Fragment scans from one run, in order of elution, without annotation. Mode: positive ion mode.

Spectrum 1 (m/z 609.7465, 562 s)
- Low: 81.030 87.041 99.079 115.074 117.089 157.123 175.131 186.124 267.178 273.187 291.204 331.205 389.253 409.282 409.762 411.365 438.795 447.299 467.297 505.346 545.368 563.376
- Mid: 228.815 247.829
- Top: 609.747

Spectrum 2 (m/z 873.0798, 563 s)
- Low: 81.030 99.079 101.095 200.123 203.129 207.125 233.172 258.167 287.184 313.193 316.209 355.276 360.749 417.256 429.283 533.256 591.374 850.579 869.666 871.513
- Mid: 87.043 593.279 849.576 850.070 871.104
- High: 870.098 870.600
- Top: 873.079

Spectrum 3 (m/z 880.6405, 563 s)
- Mid: 118.094 137.104 159.135 166.128 176.133 203.130 204.154 215.163 224.168 262.195 263.202 309.223 320.236 331.245 349.256 657.475 878.628 878.959
- High: 87.043 99.078 101.095 108.085 115.073 157.121 291.215
- Top: 117.090 175.132 233.175

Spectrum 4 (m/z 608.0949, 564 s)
- High: 81.029 175.131 186.125 215.142 233.171 244.162 273.186 302.211 302.708 313.192 364.248 389.254 409.764 438.288 467.306 563.372 564.383 603.402 604.470 605.464 606.473
- Top: 99.078 117.089 247.830 371.240 447.295 505.329

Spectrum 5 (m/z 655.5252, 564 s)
- Mid: 117.067 233.224 247.211 251.239 281.267 309.259 326.261 330.262 339.106 343.180 395.287 397.276 403.244 414.302 550.481 551.490 638.523 653.477 653.527
- High: 106.047 145.061 280.262 337.102 338.108 413.302 637.515
- Top: 308.256 655.527

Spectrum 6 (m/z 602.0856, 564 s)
- Mid: 81.068 235.164 379.245
- High: 87.043 99.079 115.074 215.145 233.173 248.163 273.180 286.852 302.208 317.173 331.212 351.225 389.244 409.269 467.305 599.397 600.460
- Top: 81.030 117.090 157.121 175.135 380.245 438.287 447.297 505.334

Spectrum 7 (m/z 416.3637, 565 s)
- Low: 76.056 97.101 97.898 123.077 125.094 151.041 158.115 159.115 164.083 165.088 173.094 176.085 189.132 209.189 271.241 305.212 387.446 399.238
- Mid: 150.067 152.079 177.092 191.105 205.122
- Top: 151.075 416.364

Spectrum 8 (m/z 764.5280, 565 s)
- Low: 87.042 101.094 157.119 175.131 215.149 325.215 380.244 383.263 389.253 409.265 447.296 467.812 563.369 583.387 621.411 680.456 738.510 761.229 763.007
- Mid: 101.070 117.089 233.174 467.315 505.337 761.560 762.542 762.873
- Top: 764.527

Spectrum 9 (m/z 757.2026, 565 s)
- High: 87.044 99.081 101.095 115.075 157.120 186.124 233.175 247.829 267.178 305.870 325.218 371.242 389.252 409.270 438.286 447.291 467.307 467.811 496.331 505.334 525.351 554.375 563.381 583.384 679.473 737.499
- Top: 117.089 175.132

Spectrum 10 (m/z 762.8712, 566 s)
- Mid: 383.262 496.325 505.332 525.861
- High: 81.030 87.043 99.079 101.070 117.088 157.119 175.132 233.173 302.207 363.916 389.245 438.288 447.290 466.298 467.308 467.815 525.347 679.449 737.501 759.531 759.580 760.550 761.223
- Top: 762.876

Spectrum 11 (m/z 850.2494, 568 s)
- Mid: 223.062 225.045 266.999 281.051 283.032 286.014 297.080 300.056 301.060 357.067 360.027 429.089 430.091 446.122 519.147 577.128 808.009 847.649 850.249
- High: 285.008 299.062 356.071 359.027 372.104 445.118 846.637
- Top: 355.071 371.099

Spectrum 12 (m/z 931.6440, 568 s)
- Low: 101.094 389.244 418.290 447.285 467.302 505.341 563.380 621.444 679.456 777.534 795.569 843.564 845.083 854.586 880.291 880.946 881.266 921.661 927.700 928.179 928.656 929.868
- Mid: 101.069 117.091 175.129 929.177
- High: 929.669
- Top: 931.647

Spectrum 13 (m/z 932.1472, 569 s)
- Low: 81.032 87.046 101.067 117.090 233.179 371.237 389.250 447.298 467.307 505.322 507.391 588.431 677.443 679.465 737.505 738.521 854.598 880.271 880.617 880.943 911.638 928.160
- Mid: 928.645 929.166 929.666 930.174
- High: 930.640
- Top: 932.145

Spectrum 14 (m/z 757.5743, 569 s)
- Mid: 81.029 87.042 99.078 115.075 157.119 175.131 186.121 215.144 267.181 302.208 380.248 389.252 409.266 438.285 447.295 467.310 496.330 505.336 525.353 525.853 554.376 563.375 583.394 621.431 680.462 737.497
- High: 117.088
- Top: 757.577

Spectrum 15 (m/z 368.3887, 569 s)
- Low: 79.060 88.072 97.100 117.091 121.098 131.129 159.114 170.191 197.067 202.985 219.207 225.923 271.184 295.176 322.234 332.265 366.047
- High: 366.138
- Top: 368.389

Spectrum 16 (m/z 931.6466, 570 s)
- Low: 117.089 175.135 233.171 273.186 389.267 445.280 505.334 545.364 589.440 621.422 679.461 680.458 719.486 737.497 738.506 795.529 795.568 853.587 880.278 880.609 927.676 928.169 929.529 930.068
- Mid: 928.657 929.164 929.657
- Top: 931.646

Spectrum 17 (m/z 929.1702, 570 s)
- Mid: 99.077 115.071 117.089 175.131 186.126 233.180 273.193 302.202 331.223 505.343 507.352 563.379 621.418 679.461 694.456 737.503 796.557 853.583 854.591 911.632 912.641 925.600 925.684 926.659 927.126 927.184 927.639
- Top: 929.170

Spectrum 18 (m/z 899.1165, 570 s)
- Mid: 81.030 99.079 117.091 145.082 200.126 203.130 447.299 505.333 563.376 621.422 622.422 679.460 737.497 795.527 841.584 841.904 842.256 842.586 879.095 879.135 892.155 895.614
- High: 878.601 879.598 896.635 897.149
- Top: 87.043 899.125

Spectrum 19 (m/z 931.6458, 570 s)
- Low: 81.033 99.078 115.072 117.091 175.131 233.178 256.170 371.231 389.248 447.292 503.324 505.337 506.338 563.375 621.423 679.457 680.468 737.438 737.497 795.557 853.586 880.621 911.643 928.169 928.649
- Mid: 929.167 929.671
- Top: 931.645

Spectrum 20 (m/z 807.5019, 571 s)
- Low: 87.043 108.085 115.076 117.087 153.144 175.135 191.141 200.118 233.168 312.834 338.112 366.275 493.275 494.345 495.423 804.087 804.617 805.088 805.686
- Mid: 157.120 381.262 495.385 803.598 804.573 805.534
- High: 337.106 494.389
- Top: 493.386

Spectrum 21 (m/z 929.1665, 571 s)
- Mid: 115.074 117.092 175.132 176.137 177.120 233.172 291.213 365.134 389.264 447.298 505.331 563.378 564.381 621.420 679.457 736.501 737.497 738.515 795.538 796.555 853.591 911.634 920.672 924.610 925.612 926.686 927.199
- Top: 929.171

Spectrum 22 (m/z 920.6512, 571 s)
- Mid: 101.097 118.096 157.101 157.118 302.711 389.256 447.298 621.420 790.997 795.542
- High: 99.079 115.076 186.122 215.146 233.175 244.167 247.930 273.187 302.210 677.975 679.462 737.506 917.640
- Top: 117.090 175.133 789.992 916.622 917.130

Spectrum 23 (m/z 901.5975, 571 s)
- Low: 99.080 117.086 203.124 229.143 258.166 316.704 341.191 417.252 487.334 737.503 849.570 850.083 850.588 879.613 880.097 897.644 898.663 898.942 899.260 899.505 899.888 899.947
- Mid: 87.042 878.590 879.104
- High: 899.121 899.621
- Top: 901.600

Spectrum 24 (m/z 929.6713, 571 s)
- Mid: 81.030 99.078 101.094 115.073 117.091 213.106 233.174 313.197 360.250 389.260 447.260 447.288 505.339 563.377 621.420 679.462 737.505 795.543 796.546 853.572 911.631 912.636 926.678 926.716 927.691 928.166
- High: 175.133
- Top: 929.667

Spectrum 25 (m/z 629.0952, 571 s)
- Low: 99.077 115.077 186.125 233.171 244.164 247.835 267.177 273.182 306.205 317.167 371.253 389.251 447.287 448.298 467.312 505.332 563.365 564.386 621.420 626.508 627.424 627.453 627.501
- Mid: 81.030 117.090 625.499 626.457
- Top: 629.092

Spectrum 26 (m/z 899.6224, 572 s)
- Low: 145.085 200.123 341.193 417.238 447.293 591.367 896.115
- Mid: 117.090 175.131 203.122 291.219 475.279 841.567 841.926 842.246 842.590 850.079 878.591 879.592 880.104 895.625 895.667 896.646 897.144 897.648
- High: 87.043 879.104
- Top: 899.628

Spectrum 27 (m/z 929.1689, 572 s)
- Low: 87.041 115.074 157.119 175.131 302.704 331.214 506.339 564.380 738.498 911.620 921.154 925.636
- Mid: 99.080 117.090 233.171 389.256 447.292 505.333 563.373 621.412 679.460 737.505 795.551 796.545 853.576 926.682 927.197
- Top: 929.165

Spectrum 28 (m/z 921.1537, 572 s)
- Mid: 159.136
- High: 87.043 99.080 101.095 186.121 233.173 244.167 273.188 291.217 302.207 331.226 389.255 447.297 505.334 563.380 679.461 737.492 795.553 916.620 917.627 918.122
- Top: 115.074 117.089 175.132 215.145 677.978 789.991 917.123

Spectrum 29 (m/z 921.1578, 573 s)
- Mid: 87.042 157.121 159.136 418.288 505.337
- High: 99.079 101.096 115.075 186.123 215.145 233.174 244.167 273.187 302.208 331.228 360.249 447.295 563.378 621.417 679.459 737.504 795.549 916.619 917.628 918.130
- Top: 117.089 175.131 917.127

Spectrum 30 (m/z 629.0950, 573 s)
- Low: 81.030 157.120 215.147 233.174 267.177 286.858 306.213 317.171 319.187 371.239 380.248 389.256 409.270 447.299 448.294 467.303 467.813 505.337 506.339 563.375 626.470 627.445
- Mid: 117.090 247.831 621.418 625.499 626.510
- Top: 629.094

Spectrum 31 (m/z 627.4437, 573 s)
- Mid: 81.031 101.097 115.074 157.099 157.123 175.132 215.143 233.171 244.161 248.164 273.182 313.201 325.220 371.252 438.286 445.277 447.294 505.338 563.374 621.425 621.766
- High: 99.080 117.090 186.124 247.832 317.173 389.250
- Top: 625.502

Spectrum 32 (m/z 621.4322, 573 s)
- High: 117.090 175.133 186.125 215.147 227.201 244.164 247.829 267.172 273.187 302.204 342.224 380.243 389.254 409.265 429.280 438.287 445.270 447.294 467.309 496.837 505.336 525.344 525.845 618.739 619.431 619.475
- Top: 81.030 619.371

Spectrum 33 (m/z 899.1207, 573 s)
- Mid: 117.090 157.116 175.132 200.124 203.127 273.186 417.261 585.453 707.453 765.512 841.224 841.578 841.913 842.268 842.581 850.054 879.088 879.611 880.100 881.586 892.666 895.621 895.663 896.649
- High: 878.592 897.156
- Top: 87.043 899.124

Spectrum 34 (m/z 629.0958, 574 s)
- Low: 117.090 157.119 186.124 215.147 233.173 244.158 247.829 248.166 267.174 325.218 380.248 389.253 438.286 467.311 496.334 505.333 563.375 621.429 622.424 626.498 627.110 627.471 627.502
- Mid: 99.079 317.173 447.292 625.499
- Top: 629.096

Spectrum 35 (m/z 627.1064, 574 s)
- Mid: 99.080 117.090 157.102 157.121 175.132 186.124 233.173 244.164 247.831 248.167 273.184 286.855 295.186 351.232 389.257 409.270 429.276 447.292 467.309 505.332 563.378 621.419 622.419 624.405 627.111
- High: 267.176 317.171
- Top: 625.505

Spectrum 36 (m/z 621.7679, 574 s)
- High: 87.045 101.094 175.132 186.124 215.146 244.166 302.205 389.248 409.269 438.285 467.314 496.319 505.336 525.350 563.375 603.410 618.739 619.085 619.423
- Top: 81.029 117.089 247.829 267.177 273.187 380.242 447.291 619.365 619.485

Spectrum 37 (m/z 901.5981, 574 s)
- Low: 81.031 101.098 117.089 145.089 175.133 203.124 233.178 302.202 359.208 533.326 842.248 842.590 857.613 880.631 897.166 897.579 897.669 898.154 898.644 899.485 899.963
- Mid: 87.043 878.594 879.100 879.597
- High: 899.119 899.626
- Top: 901.601

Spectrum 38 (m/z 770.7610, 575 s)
- Low: 135.141 233.219 251.303 258.215 592.664 767.683
- Mid: 87.058 117.112 157.155 166.156 175.165 245.274 250.299 263.307 264.308 280.314 572.649 573.656 608.684 752.656 754.749 767.741 768.721
- High: 591.666 753.752
- Top: 262.303 590.661 752.745

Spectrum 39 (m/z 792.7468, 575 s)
- Low: 87.059 99.099 101.092 117.116 135.119 157.147 166.131 175.174 206.182 297.235 349.286 409.370 461.446 507.466 585.451 641.558 708.537 709.638 727.114 740.672 747.642 769.157 788.684 789.194 789.592 789.709 790.722
- Top: 792.746

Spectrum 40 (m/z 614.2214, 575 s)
- Mid: 101.117 195.185 206.179 233.222 244.214 291.275 327.256 349.320 371.316 612.043 612.590
- High: 81.046 87.059 99.099 115.096 137.133 157.149 186.160 195.843 215.191 389.324 447.374 505.436 563.471 611.586
- Top: 108.105 117.113 175.165

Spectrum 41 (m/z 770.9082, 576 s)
- Low: 99.117 108.124 200.199 215.254 233.261 273.290 560.751 753.776 767.835 768.482
- Mid: 87.075 117.134 157.180 166.190 175.195 573.757 574.769 592.791 608.793 754.894 767.882 768.893 769.348
- High: 572.761 591.780 753.893
- Top: 590.773 752.892

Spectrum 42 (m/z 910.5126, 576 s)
- Mid: 83.117 101.135 133.136 137.158 159.197 176.202 195.226 203.205 204.229 205.236 233.768 291.829 309.339 329.365 387.429 407.457 863.903
- High: 87.075 99.118 108.125 115.119 157.182 291.325 349.394
- Top: 117.135 175.201 233.263 262.296

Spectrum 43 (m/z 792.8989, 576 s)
- Low: 81.059 87.076 101.107 161.197 165.179 166.149 175.199 177.187 238.273 266.285 267.286 291.835 293.314 314.347 325.316 399.481 402.761 423.444 563.595 689.738 730.897 774.881 788.838 789.493 790.848
- Mid: 747.768 789.867
- Top: 792.900

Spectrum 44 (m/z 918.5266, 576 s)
- Mid: 360.386 680.722
- High: 87.075 99.116 101.134 157.180 186.195 215.225 233.264 244.257 291.330 302.321 302.824 331.351 389.398 447.465 505.530 563.592 621.654 737.781 795.850 853.911 911.976
- Top: 117.135 175.198 273.291 679.719 916.972

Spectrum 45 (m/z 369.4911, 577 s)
- Mid: 81.098 83.113 109.141 121.144 123.161 124.166 137.183 149.187 159.180 175.220 176.216 189.235 201.240 202.242 203.254 215.263 217.278 244.304 318.827
- High: 95.120 119.129 133.152 148.176 161.193 243.302 367.283
- Top: 135.167 147.171

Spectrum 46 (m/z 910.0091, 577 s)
- Mid: 87.076 101.133 108.126 115.117 159.197 166.188 176.203 195.221 204.231 215.243 217.262 233.764 262.295 262.794 282.318 292.330 320.359 321.359 367.413 905.983 907.982
- High: 99.117 137.159 157.178 291.329
- Top: 117.134 175.199 233.264

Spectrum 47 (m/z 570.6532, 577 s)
- Low: 99.100 110.127 164.925 200.162 265.222 270.207 279.280 286.326 291.245 531.358 548.052 567.524 568.339 568.475 568.571
- Mid: 87.056 163.178 164.950 266.331 302.364 534.625 535.638 553.638 554.657 568.511
- High: 284.350 552.644
- Top: 570.653

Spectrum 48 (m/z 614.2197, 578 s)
- Mid: 87.058 101.088 157.125 166.161 195.182 196.174 253.890 303.201 389.315 505.424 612.006
- High: 81.045 99.097 101.114 137.130 157.151 175.166 186.160 215.190 233.220 291.273 563.479 611.575 612.526
- Top: 108.106 115.096 117.114 611.504

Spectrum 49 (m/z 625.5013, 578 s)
- Low: 157.121 233.175 325.221 496.321 623.521
- Mid: 101.095 117.088 157.101 175.132 186.122 215.148 244.165 247.828 248.166 267.175 302.207 305.863 317.172 351.227 380.750 389.249 409.271 438.286 447.294 505.333 563.373 621.418
- Top: 625.501

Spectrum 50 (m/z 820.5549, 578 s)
- Low: 101.068 118.093 313.279 389.279 426.790 447.291 765.872 817.861
- Mid: 87.043 99.077 117.092 157.116 206.140 235.156 293.211 764.521 764.893 797.550 798.073 816.066 816.561 816.596 817.086 817.470 817.582 818.065
- High: 818.572
- Top: 820.556

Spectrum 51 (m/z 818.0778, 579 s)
- Mid: 99.078 100.080 101.095 115.072 117.090 175.134 204.151 215.167 241.091 249.226 310.180 337.111 741.510 759.526 764.852 764.895 798.077 815.465
- High: 157.121 764.187 764.523 797.549 816.562
- Top: 814.549 815.042 815.563 816.055 818.072

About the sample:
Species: Homo sapiens
Mass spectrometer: maXis
Material: feces
Data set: Danone fermentation study
Tags: fecal, fermentation, fermented foods
